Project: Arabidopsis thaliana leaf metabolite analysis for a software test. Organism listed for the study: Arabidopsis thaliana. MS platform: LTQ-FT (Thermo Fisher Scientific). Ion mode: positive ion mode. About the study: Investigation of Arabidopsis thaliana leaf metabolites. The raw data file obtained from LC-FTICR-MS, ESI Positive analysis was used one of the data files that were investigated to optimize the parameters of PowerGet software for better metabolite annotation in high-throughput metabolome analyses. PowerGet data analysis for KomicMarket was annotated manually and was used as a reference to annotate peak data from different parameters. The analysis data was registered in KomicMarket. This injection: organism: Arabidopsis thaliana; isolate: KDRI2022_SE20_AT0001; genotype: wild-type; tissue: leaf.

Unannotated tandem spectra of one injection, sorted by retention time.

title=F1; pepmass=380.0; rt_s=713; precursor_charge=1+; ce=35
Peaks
- moz:312.0, y:999
- moz:311.1, y:316
- moz:310.0, y:61

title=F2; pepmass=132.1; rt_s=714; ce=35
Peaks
- moz:86.3, y:999

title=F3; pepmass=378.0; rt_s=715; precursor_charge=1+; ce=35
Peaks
- moz:309.9, y:999

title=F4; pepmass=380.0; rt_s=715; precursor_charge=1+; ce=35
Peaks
- moz:311.9, y:999
- moz:249.2, y:20

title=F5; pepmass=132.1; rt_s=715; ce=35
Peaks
- moz:86.3, y:999

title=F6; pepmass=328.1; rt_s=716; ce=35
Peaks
- moz:166.1, y:999
- moz:284.2, y:34
- moz:292.9, y:26
- moz:310.0, y:25

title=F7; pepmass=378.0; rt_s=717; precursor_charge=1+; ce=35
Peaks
- moz:309.9, y:999

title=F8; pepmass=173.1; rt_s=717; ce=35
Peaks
- moz:132.1, y:999
- moz:155.1, y:166
- moz:152.2, y:152
- moz:127.2, y:119
- moz:131.5, y:99
- moz:59.4, y:90
- moz:117.2, y:80
- moz:145.1, y:54
- moz:156.1, y:47
- moz:114.5, y:42

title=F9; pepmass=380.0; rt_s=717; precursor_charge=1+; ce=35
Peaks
- moz:311.9, y:999
- moz:311.1, y:276
- moz:310.0, y:55

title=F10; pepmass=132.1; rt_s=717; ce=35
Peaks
- moz:86.3, y:999

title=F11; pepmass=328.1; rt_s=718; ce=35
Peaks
- moz:166.2, y:999
- moz:283.9, y:275
- moz:310.1, y:87
- moz:293.1, y:28
- moz:197.1, y:27
- moz:292.4, y:27
- moz:149.2, y:25

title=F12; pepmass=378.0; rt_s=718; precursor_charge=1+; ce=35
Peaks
- moz:309.9, y:999

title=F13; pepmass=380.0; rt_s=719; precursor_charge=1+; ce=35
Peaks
- moz:312.0, y:999
- moz:311.2, y:167
- moz:310.0, y:25

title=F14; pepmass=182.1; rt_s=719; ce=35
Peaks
- moz:165.1, y:999
- moz:136.2, y:250

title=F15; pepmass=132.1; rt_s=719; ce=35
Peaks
- moz:86.3, y:999

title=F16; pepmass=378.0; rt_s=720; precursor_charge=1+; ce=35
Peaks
- moz:309.9, y:999

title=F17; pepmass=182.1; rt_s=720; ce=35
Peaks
- moz:165.1, y:999
- moz:136.2, y:259

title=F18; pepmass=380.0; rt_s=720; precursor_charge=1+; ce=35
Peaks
- moz:311.9, y:999

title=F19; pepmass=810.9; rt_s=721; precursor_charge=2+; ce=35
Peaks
- moz:736.3, y:999
- moz:736.9, y:841
- moz:680.0, y:695
- moz:788.0, y:292
- moz:1164.5, y:267
- moz:722.5, y:216
- moz:1165.6, y:175
- moz:665.9, y:137
- moz:793.0, y:118
- moz:1065.4, y:111

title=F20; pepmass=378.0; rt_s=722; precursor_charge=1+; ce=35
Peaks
- moz:309.9, y:999

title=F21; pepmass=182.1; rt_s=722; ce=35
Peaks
- moz:165.1, y:999
- moz:136.2, y:276

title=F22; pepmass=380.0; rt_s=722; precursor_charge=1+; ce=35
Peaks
- moz:311.9, y:999

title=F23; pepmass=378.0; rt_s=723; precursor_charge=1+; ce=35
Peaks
- moz:309.9, y:999

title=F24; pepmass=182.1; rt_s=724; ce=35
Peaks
- moz:165.1, y:999
- moz:136.2, y:278

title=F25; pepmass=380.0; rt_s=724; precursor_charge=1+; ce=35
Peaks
- moz:311.8, y:999

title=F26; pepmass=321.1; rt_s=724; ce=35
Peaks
- moz:257.1, y:999
- moz:275.0, y:41

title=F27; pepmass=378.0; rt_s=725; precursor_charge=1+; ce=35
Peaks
- moz:309.9, y:999

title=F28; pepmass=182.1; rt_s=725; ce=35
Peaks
- moz:165.1, y:999
- moz:136.2, y:254

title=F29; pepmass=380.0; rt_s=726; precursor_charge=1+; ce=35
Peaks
- moz:311.9, y:999
- moz:311.2, y:168
- moz:310.1, y:35

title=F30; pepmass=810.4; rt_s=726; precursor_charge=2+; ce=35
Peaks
- moz:736.5, y:999
- moz:680.0, y:514
- moz:1164.6, y:181
- moz:722.6, y:139
- moz:666.0, y:128
- moz:788.5, y:117
- moz:1165.4, y:110
- moz:793.2, y:93
- moz:737.4, y:92
- moz:1221.6, y:83

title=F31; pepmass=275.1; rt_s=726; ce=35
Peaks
- moz:256.9, y:999
- moz:157.1, y:369
- moz:229.1, y:159
- moz:185.2, y:157
- moz:215.3, y:65
- moz:247.2, y:52
- moz:233.3, y:46
- moz:266.6, y:39
- moz:231.1, y:31
- moz:187.2, y:30

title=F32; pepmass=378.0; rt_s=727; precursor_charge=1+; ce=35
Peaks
- moz:309.9, y:999

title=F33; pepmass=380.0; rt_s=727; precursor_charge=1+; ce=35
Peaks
- moz:311.9, y:999

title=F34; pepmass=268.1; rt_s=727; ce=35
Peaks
- moz:136.2, y:999

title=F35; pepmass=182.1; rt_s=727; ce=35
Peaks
- moz:165.1, y:999
- moz:136.2, y:262

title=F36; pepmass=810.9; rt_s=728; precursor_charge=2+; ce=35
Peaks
- moz:736.5, y:999
- moz:680.0, y:517
- moz:788.1, y:194
- moz:1164.5, y:160
- moz:722.5, y:145
- moz:1165.6, y:112
- moz:665.7, y:100
- moz:793.2, y:86
- moz:737.4, y:82
- moz:1065.4, y:77

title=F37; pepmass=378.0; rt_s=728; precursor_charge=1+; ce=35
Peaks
- moz:309.9, y:999

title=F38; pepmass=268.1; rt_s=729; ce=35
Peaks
- moz:136.2, y:999

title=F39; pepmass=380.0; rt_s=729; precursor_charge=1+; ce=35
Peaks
- moz:311.9, y:999

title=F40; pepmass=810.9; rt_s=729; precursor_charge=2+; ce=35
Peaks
- moz:736.3, y:999
- moz:680.0, y:873
- moz:737.0, y:795
- moz:788.1, y:332
- moz:1164.5, y:300
- moz:665.9, y:253
- moz:1165.5, y:174
- moz:793.5, y:165
- moz:722.6, y:163
- moz:1065.6, y:135

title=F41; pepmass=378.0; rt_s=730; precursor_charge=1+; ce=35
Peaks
- moz:309.9, y:999

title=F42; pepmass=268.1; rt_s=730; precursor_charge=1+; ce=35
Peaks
- moz:136.2, y:999

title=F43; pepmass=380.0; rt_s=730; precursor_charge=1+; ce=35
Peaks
- moz:312.0, y:999
- moz:311.4, y:197

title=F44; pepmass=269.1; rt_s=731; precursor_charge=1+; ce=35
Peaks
- moz:136.2, y:999
- moz:137.2, y:512

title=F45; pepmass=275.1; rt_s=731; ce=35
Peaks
- moz:257.2, y:999
- moz:229.2, y:444
- moz:256.3, y:378
- moz:185.2, y:376
- moz:215.2, y:289
- moz:157.1, y:193
- moz:266.1, y:160
- moz:231.5, y:153
- moz:239.0, y:130
- moz:247.1, y:116

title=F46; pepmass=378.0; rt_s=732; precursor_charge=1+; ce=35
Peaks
- moz:309.9, y:999

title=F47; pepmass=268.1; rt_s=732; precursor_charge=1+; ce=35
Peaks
- moz:136.2, y:999

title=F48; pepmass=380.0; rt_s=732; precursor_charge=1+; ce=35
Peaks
- moz:311.9, y:999
- moz:310.1, y:24

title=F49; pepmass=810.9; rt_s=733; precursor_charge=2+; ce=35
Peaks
- moz:736.5, y:999
- moz:680.0, y:553
- moz:788.0, y:165
- moz:1164.4, y:160
- moz:666.0, y:160
- moz:722.6, y:138
- moz:1165.5, y:88
- moz:1221.5, y:87
- moz:737.4, y:79
- moz:1065.4, y:73

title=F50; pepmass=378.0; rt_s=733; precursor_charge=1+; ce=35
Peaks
- moz:309.9, y:999

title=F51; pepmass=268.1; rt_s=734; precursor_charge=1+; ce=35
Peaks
- moz:136.2, y:999

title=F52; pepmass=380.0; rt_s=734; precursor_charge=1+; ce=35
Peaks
- moz:312.1, y:999
- moz:311.2, y:299
- moz:310.0, y:57

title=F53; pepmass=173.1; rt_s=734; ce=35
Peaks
- moz:132.0, y:999
- moz:155.1, y:178
- moz:59.5, y:98
- moz:117.2, y:74
- moz:109.3, y:65
- moz:152.2, y:63
- moz:127.3, y:61
- moz:156.1, y:41
- moz:150.1, y:41
- moz:145.3, y:39

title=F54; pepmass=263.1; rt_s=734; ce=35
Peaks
- moz:132.2, y:999
- moz:245.1, y:410
- moz:217.1, y:106
- moz:86.3, y:87
- moz:235.1, y:70
- moz:257.6, y:48
- moz:222.2, y:38
- moz:221.4, y:37
- moz:224.7, y:36
- moz:219.3, y:31

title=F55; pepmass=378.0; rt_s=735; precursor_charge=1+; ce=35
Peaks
- moz:309.9, y:999

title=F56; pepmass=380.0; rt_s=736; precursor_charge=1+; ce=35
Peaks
- moz:312.0, y:999
- moz:311.1, y:225
- moz:310.0, y:53

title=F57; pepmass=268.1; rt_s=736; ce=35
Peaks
- moz:136.2, y:999

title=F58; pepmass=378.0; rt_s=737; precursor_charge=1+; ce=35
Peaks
- moz:309.9, y:999

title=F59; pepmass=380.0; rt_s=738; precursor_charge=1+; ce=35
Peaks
- moz:312.0, y:999
- moz:311.2, y:206
- moz:310.2, y:61

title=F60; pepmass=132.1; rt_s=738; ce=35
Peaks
- moz:86.3, y:999

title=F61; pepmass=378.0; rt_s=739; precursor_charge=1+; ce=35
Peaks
- moz:309.9, y:999

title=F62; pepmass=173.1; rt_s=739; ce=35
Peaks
- moz:132.1, y:999
- moz:155.1, y:124
- moz:59.4, y:93
- moz:117.2, y:87
- moz:127.1, y:68
- moz:152.1, y:56
- moz:150.1, y:56
- moz:156.3, y:35
- moz:145.3, y:32
- moz:160.9, y:29

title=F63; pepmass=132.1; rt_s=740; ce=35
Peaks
- moz:86.3, y:999

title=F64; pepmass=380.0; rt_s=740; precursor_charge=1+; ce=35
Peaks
- moz:311.9, y:999
- moz:310.0, y:33
- moz:249.1, y:31

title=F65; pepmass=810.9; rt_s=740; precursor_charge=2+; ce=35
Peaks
- moz:736.3, y:999
- moz:680.0, y:939
- moz:736.9, y:914
- moz:788.1, y:344
- moz:1164.5, y:324
- moz:666.0, y:276
- moz:722.3, y:164
- moz:1221.5, y:152
- moz:1165.5, y:129
- moz:1065.4, y:128

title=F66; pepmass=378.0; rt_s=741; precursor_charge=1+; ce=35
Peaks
- moz:309.9, y:999

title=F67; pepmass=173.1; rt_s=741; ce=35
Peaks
- moz:132.1, y:999
- moz:117.1, y:114
- moz:155.1, y:113
- moz:59.3, y:93
- moz:152.4, y:81
- moz:127.2, y:81
- moz:145.2, y:38
- moz:149.9, y:34
- moz:115.3, y:29
- moz:114.6, y:21

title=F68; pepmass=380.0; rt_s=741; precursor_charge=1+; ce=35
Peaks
- moz:312.0, y:999
- moz:311.1, y:89
- moz:249.0, y:25

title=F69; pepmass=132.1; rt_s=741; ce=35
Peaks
- moz:86.4, y:999

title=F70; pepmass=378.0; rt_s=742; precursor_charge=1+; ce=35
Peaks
- moz:309.9, y:999

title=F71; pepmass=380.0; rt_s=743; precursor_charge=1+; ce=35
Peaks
- moz:312.0, y:999
- moz:311.2, y:338
- moz:310.0, y:56

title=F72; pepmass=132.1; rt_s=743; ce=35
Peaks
- moz:86.3, y:999

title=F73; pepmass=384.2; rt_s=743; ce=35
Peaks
- moz:132.2, y:999
- moz:366.2, y:72
- moz:205.1, y:70
- moz:253.1, y:63
- moz:316.0, y:34
- moz:315.0, y:32
- moz:338.0, y:26
- moz:272.2, y:22
- moz:222.3, y:20

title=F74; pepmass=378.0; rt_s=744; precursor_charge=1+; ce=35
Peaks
- moz:309.9, y:999

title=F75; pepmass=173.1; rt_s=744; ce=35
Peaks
- moz:132.1, y:999
- moz:155.2, y:112
- moz:127.1, y:83
- moz:59.3, y:79
- moz:152.3, y:64
- moz:117.3, y:54
- moz:150.1, y:51
- moz:160.8, y:27
- moz:116.5, y:26
- moz:145.3, y:24

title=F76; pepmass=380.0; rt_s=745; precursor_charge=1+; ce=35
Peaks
- moz:312.0, y:999
- moz:311.2, y:217
- moz:310.0, y:61

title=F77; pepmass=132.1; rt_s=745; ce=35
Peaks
- moz:86.3, y:999

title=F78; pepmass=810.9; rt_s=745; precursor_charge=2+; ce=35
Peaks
- moz:736.3, y:999
- moz:737.0, y:762
- moz:679.8, y:631
- moz:680.4, y:443
- moz:1164.5, y:317
- moz:788.0, y:192
- moz:665.9, y:180
- moz:1165.5, y:132
- moz:722.2, y:130
- moz:723.0, y:129

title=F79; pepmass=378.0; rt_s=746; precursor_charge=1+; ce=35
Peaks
- moz:310.0, y:999
- moz:309.3, y:104

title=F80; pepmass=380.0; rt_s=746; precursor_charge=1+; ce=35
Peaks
- moz:311.9, y:999
- moz:311.1, y:301
- moz:310.0, y:68

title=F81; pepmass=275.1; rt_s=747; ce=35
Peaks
- moz:257.1, y:999
- moz:185.0, y:512
- moz:229.1, y:427
- moz:247.0, y:320
- moz:231.2, y:231
- moz:261.2, y:181
- moz:230.5, y:144
- moz:216.3, y:143
- moz:234.0, y:114
- moz:215.2, y:102

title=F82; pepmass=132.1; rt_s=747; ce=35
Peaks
- moz:86.3, y:999

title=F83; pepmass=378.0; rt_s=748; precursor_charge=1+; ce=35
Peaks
- moz:309.9, y:999

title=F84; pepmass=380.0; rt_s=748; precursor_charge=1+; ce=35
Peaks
- moz:311.8, y:999
- moz:315.1, y:22
- moz:217.2, y:22

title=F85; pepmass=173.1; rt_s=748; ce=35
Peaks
- moz:132.0, y:999
- moz:155.0, y:143
- moz:127.3, y:61
- moz:59.2, y:42
- moz:145.3, y:39
- moz:152.3, y:37
- moz:161.1, y:32
- moz:150.1, y:28
- moz:117.2, y:27
- moz:156.2, y:23

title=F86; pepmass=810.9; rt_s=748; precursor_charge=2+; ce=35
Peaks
- moz:736.5, y:999
- moz:680.0, y:579
- moz:788.1, y:219
- moz:1164.5, y:187
- moz:666.1, y:169
- moz:722.5, y:140
- moz:1165.6, y:124
- moz:737.4, y:116
- moz:1065.4, y:88
- moz:1221.5, y:88

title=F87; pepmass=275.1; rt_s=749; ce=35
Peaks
- moz:229.2, y:999
- moz:257.2, y:845
- moz:247.1, y:612
- moz:185.2, y:491
- moz:256.2, y:253
- moz:113.2, y:209
- moz:245.1, y:192
- moz:230.7, y:155
- moz:233.0, y:144
- moz:195.2, y:141

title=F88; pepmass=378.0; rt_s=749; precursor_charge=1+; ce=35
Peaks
- moz:309.9, y:999

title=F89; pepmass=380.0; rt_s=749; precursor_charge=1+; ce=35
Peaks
- moz:311.9, y:999
- moz:217.1, y:58
- moz:315.1, y:50
- moz:310.1, y:24

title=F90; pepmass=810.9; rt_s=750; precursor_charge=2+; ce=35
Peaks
- moz:736.3, y:999
- moz:736.9, y:871
- moz:679.8, y:565
- moz:680.4, y:413
- moz:1164.5, y:285
- moz:788.1, y:279
- moz:666.2, y:271
- moz:1165.5, y:171
- moz:793.2, y:165
- moz:722.3, y:145

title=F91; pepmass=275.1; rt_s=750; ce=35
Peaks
- moz:185.1, y:999
- moz:257.2, y:835
- moz:269.0, y:575
- moz:229.0, y:546
- moz:247.1, y:248
- moz:266.8, y:235
- moz:265.8, y:171
- moz:146.0, y:152
- moz:260.4, y:147
- moz:204.3, y:117

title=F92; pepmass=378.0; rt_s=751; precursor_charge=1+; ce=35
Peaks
- moz:309.9, y:999

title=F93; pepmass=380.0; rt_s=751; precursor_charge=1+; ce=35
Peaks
- moz:311.9, y:999
- moz:311.2, y:250
- moz:315.1, y:92
- moz:217.1, y:90
- moz:310.1, y:65

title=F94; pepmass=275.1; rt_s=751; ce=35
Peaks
- moz:185.0, y:999
- moz:257.2, y:873
- moz:229.2, y:407
- moz:215.5, y:194
- moz:266.6, y:192
- moz:162.1, y:179
- moz:214.3, y:157
- moz:146.4, y:151
- moz:244.2, y:123
- moz:193.1, y:119

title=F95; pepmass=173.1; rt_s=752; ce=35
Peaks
- moz:132.1, y:999
- moz:155.1, y:151
- moz:127.2, y:59
- moz:150.0, y:45
- moz:59.3, y:42
- moz:152.3, y:37
- moz:117.2, y:37
- moz:145.1, y:30
- moz:156.2, y:30

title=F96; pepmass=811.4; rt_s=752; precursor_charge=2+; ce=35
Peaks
- moz:736.7, y:999
- moz:680.1, y:461
- moz:737.4, y:207
- moz:788.2, y:189
- moz:722.7, y:133
- moz:680.9, y:120
- moz:1165.5, y:119
- moz:1164.5, y:111
- moz:666.4, y:99
- moz:793.6, y:80

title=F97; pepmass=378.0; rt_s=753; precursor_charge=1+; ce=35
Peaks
- moz:309.9, y:999

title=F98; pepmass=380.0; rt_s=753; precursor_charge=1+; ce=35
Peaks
- moz:312.1, y:999
- moz:311.4, y:354
- moz:315.0, y:32
- moz:217.2, y:30
- moz:309.9, y:21

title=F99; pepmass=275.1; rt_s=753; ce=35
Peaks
- moz:185.2, y:999
- moz:257.1, y:451
- moz:229.2, y:279
- moz:247.1, y:207
- moz:233.0, y:185
- moz:258.0, y:130
- moz:231.1, y:122
- moz:215.1, y:99
- moz:129.1, y:59
- moz:116.3, y:59

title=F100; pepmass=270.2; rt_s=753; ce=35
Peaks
- moz:252.2, y:999
- moz:253.1, y:741
- moz:241.9, y:495
- moz:251.1, y:383
- moz:224.2, y:257
- moz:137.2, y:256
- moz:136.3, y:245
- moz:255.1, y:209
- moz:155.2, y:203
- moz:192.2, y:164

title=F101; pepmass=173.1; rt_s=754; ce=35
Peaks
- moz:132.1, y:999
- moz:155.1, y:158
- moz:127.2, y:63
- moz:145.2, y:54
- moz:150.0, y:40
- moz:152.2, y:39
- moz:59.4, y:38
- moz:117.3, y:36
- moz:116.2, y:22
- moz:156.1, y:22

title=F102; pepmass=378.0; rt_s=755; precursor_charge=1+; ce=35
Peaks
- moz:309.9, y:999

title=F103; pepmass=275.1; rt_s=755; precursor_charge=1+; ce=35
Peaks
- moz:185.1, y:999
- moz:257.1, y:366
- moz:229.2, y:150
- moz:266.8, y:139
- moz:233.0, y:111
- moz:143.1, y:96
- moz:251.8, y:88
- moz:207.9, y:55
- moz:200.9, y:52
- moz:234.2, y:48

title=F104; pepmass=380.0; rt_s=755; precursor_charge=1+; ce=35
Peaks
- moz:311.9, y:999

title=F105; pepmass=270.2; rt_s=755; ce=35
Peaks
- moz:253.1, y:999
- moz:252.3, y:164
- moz:136.2, y:43
- moz:137.2, y:37
- moz:251.2, y:31
- moz:242.2, y:23

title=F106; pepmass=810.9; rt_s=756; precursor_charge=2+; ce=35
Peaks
- moz:736.5, y:999
- moz:680.0, y:493
- moz:788.1, y:206
- moz:1164.6, y:174
- moz:666.0, y:139
- moz:722.8, y:134
- moz:737.4, y:132
- moz:1165.6, y:78
- moz:793.0, y:67
- moz:1065.4, y:64

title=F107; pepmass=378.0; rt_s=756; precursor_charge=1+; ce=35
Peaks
- moz:309.9, y:999

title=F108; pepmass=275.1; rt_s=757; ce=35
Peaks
- moz:185.2, y:999
- moz:257.2, y:468
- moz:258.4, y:319
- moz:145.5, y:291
- moz:226.8, y:166
- moz:256.5, y:166
- moz:229.1, y:156
- moz:269.2, y:147
- moz:201.1, y:137
- moz:121.7, y:126

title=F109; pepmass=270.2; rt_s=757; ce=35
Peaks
- moz:253.1, y:999
- moz:252.3, y:373
- moz:251.2, y:108
- moz:242.1, y:83
- moz:136.3, y:66
- moz:255.2, y:62
- moz:206.2, y:46
- moz:155.1, y:45
- moz:204.3, y:39
- moz:137.3, y:39

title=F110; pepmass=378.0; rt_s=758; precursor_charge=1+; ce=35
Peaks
- moz:309.9, y:999

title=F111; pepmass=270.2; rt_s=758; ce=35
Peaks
- moz:252.8, y:999
- moz:251.2, y:44
- moz:137.3, y:38
- moz:136.2, y:36
- moz:242.0, y:32
- moz:254.0, y:21

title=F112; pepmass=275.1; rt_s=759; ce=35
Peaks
- moz:185.0, y:999
- moz:257.0, y:408
- moz:258.2, y:277
- moz:113.3, y:141
- moz:233.6, y:135
- moz:256.1, y:101
- moz:146.1, y:101
- moz:203.1, y:97
- moz:228.8, y:92
- moz:248.2, y:86

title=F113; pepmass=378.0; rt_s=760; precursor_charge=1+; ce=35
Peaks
- moz:309.9, y:999

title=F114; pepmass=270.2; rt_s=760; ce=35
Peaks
- moz:253.0, y:999
- moz:252.2, y:160
- moz:136.2, y:77
- moz:137.2, y:57
- moz:155.3, y:54
- moz:251.1, y:52
- moz:242.1, y:49
- moz:234.3, y:37
- moz:210.2, y:31
- moz:224.3, y:29

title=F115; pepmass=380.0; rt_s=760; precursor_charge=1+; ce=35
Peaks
- moz:312.0, y:999
- moz:311.1, y:157
- moz:310.0, y:31

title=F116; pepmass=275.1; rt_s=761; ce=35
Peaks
- moz:256.9, y:999
- moz:204.1, y:480
- moz:266.0, y:464
- moz:185.1, y:415
- moz:265.1, y:295
- moz:246.4, y:255
- moz:239.1, y:238
- moz:229.2, y:213
- moz:258.4, y:206
- moz:215.3, y:160

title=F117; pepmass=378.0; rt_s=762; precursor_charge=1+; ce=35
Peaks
- moz:309.9, y:999

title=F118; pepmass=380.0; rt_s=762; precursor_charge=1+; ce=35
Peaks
- moz:311.9, y:999
